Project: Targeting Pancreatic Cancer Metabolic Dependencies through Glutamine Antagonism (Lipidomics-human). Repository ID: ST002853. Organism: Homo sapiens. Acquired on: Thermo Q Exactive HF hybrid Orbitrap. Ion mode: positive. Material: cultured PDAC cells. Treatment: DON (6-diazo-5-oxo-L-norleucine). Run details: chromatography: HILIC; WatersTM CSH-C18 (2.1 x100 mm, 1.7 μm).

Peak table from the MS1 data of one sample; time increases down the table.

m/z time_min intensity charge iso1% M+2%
228.207 6.22 2.5e4 - - -
128.071 6.24 2.1e5 - - -
158.118 6.24 1.3e5 - - -
121.493 6.24 3.9e4 - - -
144.950 6.24 3.6e4 - - -
328.139 6.24 3.2e4 - - -
178.053 6.24 2.4e4 - - -
154.097 6.26 2.5e4 - - -
145.013 6.31 3.6e4 - - -
132.066 6.33 2.2e5 - - -
74.061 6.35 1.3e5 - - -
218.082 6.38 2.7e4 - - -
87.056 6.40 1.8e5 - - -
192.087 6.40 3.8e4 - - -
144.951 6.40 3.6e4 - - -
250.128 6.42 9.9e4 - - -
146.081 6.42 8.3e4 - - -
212.041 6.42 5.8e4 - - -
370.154 6.44 7.4e4 - - -
212.152 6.44 6.2e4 - - -
137.984 6.44 4.3e4 - - -
85.029 6.44 3.5e4 - - -
100.113 6.49 5.1e4 - - -
146.118 6.52 5.4e4 - - -
96.958 6.54 4.4e4 - - -
218.197 6.54 3.0e4 - - -
156.066 6.59 5.4e4 - - -
91.030 6.61 8.7e4 - - -
100.040 6.61 3.2e4 - - -
113.035 6.68 1.3e5 - - -
121.446 6.68 8.8e4 - - -
250.043 6.68 5.0e4 - - -
144.066 6.70 1.1e5 - - -
77.751 6.70 7.1e4 - - -
300.120 6.70 6.1e4 - - -
258.170 6.70 5.2e4 - - -
77.039 6.72 9.9e4 - - -
158.118 6.72 9.2e4 - - -
267.097 6.72 9.0e4 - - -
120.066 6.72 6.2e4 - - -
